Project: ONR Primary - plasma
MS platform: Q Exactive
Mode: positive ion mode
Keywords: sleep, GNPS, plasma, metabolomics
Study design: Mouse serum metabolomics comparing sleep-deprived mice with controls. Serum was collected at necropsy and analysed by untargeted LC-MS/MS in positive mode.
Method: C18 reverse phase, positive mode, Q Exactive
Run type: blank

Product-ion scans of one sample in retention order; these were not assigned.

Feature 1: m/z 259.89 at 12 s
#m/z (Th)	Abund [%]
84.9599	100
236.9165	39
237.9086	13
214.9023	8
102.9700	8
208.8824	6
99.0040	6
234.9094	6

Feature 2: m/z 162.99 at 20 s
#m/z (Th)	Abund [%]
139.9822	100
84.9599	69
121.9579	40
116.9662	25
80.9453	24
100.0243	15
102.9704	8
80.9317	7
125.9861	7
98.9557	7
118.0350	6
140.0298	5
145.0402	5
138.9862	4
140.9824	4

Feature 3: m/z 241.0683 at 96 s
#m/z (Th)	Abund [%]
181.0471	100
241.0676	64
159.0648	32
222.8995	30
84.9598	25
132.9039	9
136.9040	8
161.0042	7
86.0167	6
70.0424	5
74.8786	5

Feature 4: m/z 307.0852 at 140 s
#m/z (Th)	Abund [%]
307.0853	100
204.0437	40
124.0871	30
184.0062	23
241.1084	16
123.0791	10
136.0397	5
120.0446	4
148.0505	4
93.0336	4
84.9599	4
122.0713	3
287.0428	3
65.0388	3
173.9058	2
96.0443	2
175.9797	2
194.7841	2
84.9313	2

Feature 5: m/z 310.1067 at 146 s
#m/z (Th)	Abund [%]
310.1072	100
238.0865	43
282.0765	23
84.9598	21
264.8765	4
239.0903	4
100.8789	3
52.9912	2

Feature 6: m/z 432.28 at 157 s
#m/z (Th)	Abund [%]
89.0598	100
133.0860	53
177.1129	11
415.2578	9
198.9632	7
86.9145	6
55.8913	4

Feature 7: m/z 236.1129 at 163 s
#m/z (Th)	Abund [%]
213.0114	100
109.9588	28
195.0881	24
132.9041	11
213.9220	10
189.8810	10
169.9696	10
212.9145	8
84.9597	7
133.9055	6
179.1067	6
183.9130	5
156.9004	5
153.9483	5
184.9198	5
133.0857	5
154.9410	5

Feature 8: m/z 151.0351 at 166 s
#m/z (Th)	Abund [%]
107.9599	100
128.0193	61
87.0042	39
100.0244	33
110.0201	27
109.9589	26
92.8999	21
122.0192	18
113.9640	18
105.0033	17
151.0355	16
133.9270	16
110.0089	14
82.0139	14
105.9629	13
77.9989	13
68.9630	12
111.0203	11
86.9929	11
123.0405	11
88.0042	10
118.0350	6
68.9824	6
131.9741	6
74.9311	6
146.0298	5
88.0231	5
129.0206	5
132.0039	4
110.0599	4

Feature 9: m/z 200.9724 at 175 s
#m/z (Th)	Abund [%]
128.9509	100
155.9749	75
177.9566	58
146.9615	56
135.9456	40
158.9615	36
55.9350	33
169.9776	29
200.9725	29
153.9576	28
178.9907	22
88.9685	22
117.9606	17
107.9506	16
125.9615	16
137.9640	15
76.9283	15
176.9724	12
159.9458	11
102.9482	11
70.9583	11
72.9374	9
90.9477	9
113.9638	9
131.9743	7
129.9523	4
156.9839	4
111.9844	4
84.9377	4
148.9769	4

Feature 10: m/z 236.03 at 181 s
#m/z (Th)	Abund [%]
213.0117	100
195.0878	37
109.9586	26
236.0285	21
132.9038	12
179.1072	11
57.0703	11
153.9484	10
212.9148	9
212.8967	9
171.9596	8
84.9599	8
213.9201	7
189.8813	7
169.9692	6
221.0856	6
71.9523	6
88.0218	6
84.8785	5
159.9410	5
87.8992	5
94.0588	5
63.0302	5

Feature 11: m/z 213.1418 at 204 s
#m/z (Th)	Abund [%]
149.9405	100
131.9298	68
172.9565	44
213.1419	41
148.9687	15
90.9033	15
145.0427	12
130.9583	12
129.0478	9
195.1310	8
163.9560	8
171.9847	6
121.9577	5
84.9599	5
130.9329	5
197.1107	4

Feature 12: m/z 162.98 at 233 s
#m/z (Th)	Abund [%]
121.9579	100
139.9822	43
100.0244	27
80.9315	21
139.9686	14
116.9661	10
80.9452	10
123.0404	9
82.0140	8
118.0349	8
140.0299	7
84.9598	4
98.9419	4

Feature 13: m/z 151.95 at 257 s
#m/z (Th)	Abund [%]
111.9684	100
70.9421	48
129.9790	28
111.0204	24
88.0044	22
87.0042	21
70.9582	18
88.9525	17
110.0201	13
107.9599	12
113.9638	11
97.0095	9
128.0194	8
77.9989	6
88.0232	6
88.9685	6
115.9638	5
110.0713	5
100.0242	4

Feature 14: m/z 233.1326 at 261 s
#m/z (Th)	Abund [%]
233.1327	100
91.0543	40
105.0700	22
117.0700	18
218.1091	14
191.0854	14
205.1011	11
107.9598	10
155.0859	9
151.9498	5
204.0944	4
178.0779	4
169.9605	4
187.8833	3
129.0702	2

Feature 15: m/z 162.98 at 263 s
#m/z (Th)	Abund [%]
121.9580	100
139.9822	22
100.0244	21
80.9316	19
139.9686	14
123.0403	7
82.0139	7
116.9664	6
118.0350	6
140.0298	5
80.9452	5
98.9420	4

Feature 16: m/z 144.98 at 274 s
#m/z (Th)	Abund [%]
121.9662	100
62.9295	23
103.9556	22
144.9822	13

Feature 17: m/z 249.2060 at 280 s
#m/z (Th)	Abund [%]
84.9598	100
59.0497	88
143.9967	46
226.9545	33
125.9865	33
208.9437	15
185.9281	11
167.0127	11
202.9635	10
226.9236	10
243.8132	8
203.9398	8
66.0052	7
207.0291	7
240.9702	7
103.9126	7
219.8187	7
207.9327	7
96.8926	6
71.9504	6
54.9393	6
57.0861	5

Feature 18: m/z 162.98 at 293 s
#m/z (Th)	Abund [%]
121.9579	100
80.9315	18
100.0243	17
139.9684	14
139.9821	13
123.0403	5
118.0350	5
82.0139	5

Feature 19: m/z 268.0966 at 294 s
#m/z (Th)	Abund [%]
268.0968	100
212.1071	13
184.1122	5
240.1010	1

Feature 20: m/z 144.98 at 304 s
#m/z (Th)	Abund [%]
121.9661	100
103.9556	23
62.9295	23
144.9821	13

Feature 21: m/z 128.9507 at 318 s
#m/z (Th)	Abund [%]
86.0064	100
111.9684	36
85.0070	32
109.0224	31
98.0135	26
112.9668	19
77.0013	18
88.0758	12
89.0082	10
95.0118	9
93.0140	8
108.0226	7
128.9511	7
55.9348	6
88.9526	6
122.0196	6
87.0917	5
94.0122	4

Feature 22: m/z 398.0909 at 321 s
#m/z (Th)	Abund [%]
379.3140	100
398.0915	87
380.3176	52
316.0851	27
276.0906	25
258.0788	10
334.0952	7
370.0624	6
197.1701	4
107.9468	4
193.8466	4

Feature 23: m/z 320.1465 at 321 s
#m/z (Th)	Abund [%]
320.1464	100
84.9598	36
232.8784	25
292.1147	21
255.8722	8
196.8566	8
250.8871	7
255.8962	7
214.8689	7
212.9051	6
274.8546	5
311.0208	5
126.9336	5
297.7791	4

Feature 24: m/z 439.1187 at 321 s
#m/z (Th)	Abund [%]
398.0909	100
416.1003	23
316.0849	22
439.1152	15
399.0952	9
370.0609	9
276.0912	9
258.0795	5
298.0744	5
334.0948	4

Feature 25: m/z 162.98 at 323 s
#m/z (Th)	Abund [%]
121.9579	100
80.9315	19
100.0244	16
139.9684	13
139.9821	9
123.0404	6
82.0139	5
118.0350	5
98.9419	4

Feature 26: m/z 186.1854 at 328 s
#m/z (Th)	Abund [%]
121.9662	100
144.9822	52
62.9295	12
103.9555	11
186.1852	5
135.9819	5
163.9881	4

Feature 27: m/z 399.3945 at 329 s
#m/z (Th)	Abund [%]
381.3841	100
100.1121	87
399.3947	49
117.1386	20
382.3877	12
364.3561	8
83.0855	7
380.3172	5

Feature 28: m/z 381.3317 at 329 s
#m/z (Th)	Abund [%]
381.3302	100
145.0425	28
129.0479	23
66.9804	6
121.9244	5
87.1143	5

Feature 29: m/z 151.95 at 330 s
#m/z (Th)	Abund [%]
111.9684	100
111.0202	80
87.0041	54
88.0043	54
70.9421	52
110.0200	37
129.9790	32
113.9638	26
97.0096	23
70.9582	22
88.9524	16
112.0178	13
111.9844	13
77.9991	11
115.9641	10
110.0713	9
131.9743	9
99.0139	8
89.0021	8
133.9745	8
88.0231	8
88.9686	7
128.0193	7
94.0120	7
96.0094	6
107.9600	6
95.0121	5
109.9587	5
138.9801	5
125.9845	5
78.9990	5
100.0135	4
98.0071	4
100.0241	4

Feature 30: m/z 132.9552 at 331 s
#m/z (Th)	Abund [%]
89.0020	100
98.0073	44
112.0179	43
117.9595	23
90.0008	19
88.0043	13
96.0098	11
72.9373	10
99.0061	9
101.0112	8
113.9638	7
97.0095	5
113.0160	5
100.0134	5
118.9675	5
79.9967	5
90.9479	5
111.0203	4

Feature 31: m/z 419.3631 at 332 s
#m/z (Th)	Abund [%]
105.0699	100
384.3263	95
131.0855	45
117.0699	38
401.3527	23
145.1012	15
355.2993	14
385.3295	13
122.0965	7
143.0854	7
187.1482	6
95.0853	6
159.1170	5
120.0804	5
201.1638	5
367.2987	5
91.0543	5
173.1322	4

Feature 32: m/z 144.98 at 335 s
#m/z (Th)	Abund [%]
121.9661	100
103.9555	25
62.9294	24
144.9821	13

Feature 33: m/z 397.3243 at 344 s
#m/z (Th)	Abund [%]
379.3140	100
397.3240	19
380.3160	16

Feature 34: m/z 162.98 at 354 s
#m/z (Th)	Abund [%]
121.9578	100
80.9315	17
100.0243	17
139.9683	14
139.9819	6
123.0401	6
82.0138	5
118.0348	5
98.9418	4

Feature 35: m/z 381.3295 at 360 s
#m/z (Th)	Abund [%]
381.3298	100
145.0424	20
129.0482	16
363.3179	3
142.9534	3
242.8306	2
149.8937	2
98.0942	2
50.9726	2

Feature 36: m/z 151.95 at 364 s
#m/z (Th)	Abund [%]
111.0202	100
111.9683	93
88.0043	84
87.0041	72
70.9421	53
110.0200	44
129.9790	30
113.9637	29
97.0095	27
70.9582	23
88.9524	18
112.0179	17
115.9641	15
89.0021	14
77.9989	14
111.9844	12
110.0713	12
131.9741	11
99.0137	10
100.0143	9
138.9800	9
133.9745	8
95.0119	7
96.0094	7
88.9683	7
124.0868	6
78.9989	6
98.0072	5
128.0193	5
109.9587	5
125.9840	4
107.9599	4
94.0119	4

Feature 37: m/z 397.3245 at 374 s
#m/z (Th)	Abund [%]
379.3141	100
397.3247	18
380.3174	17

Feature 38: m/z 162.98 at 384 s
#m/z (Th)	Abund [%]
121.9579	100
80.9315	19
139.9685	14
100.0244	13
123.0402	5
139.9820	4

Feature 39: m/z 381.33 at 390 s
#m/z (Th)	Abund [%]
381.3298	100
145.0429	19
129.0481	17
363.3196	6
131.0274	2
365.2972	2
364.3165	1
261.8563	1
60.0546	1
58.9910	1

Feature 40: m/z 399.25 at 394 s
#m/z (Th)	Abund [%]
199.0729	100
57.0704	75
101.0961	52
380.3161	37
83.0856	36
299.1615	31
55.0548	23
143.0101	19
98.9841	17
381.3153	15
59.0497	5
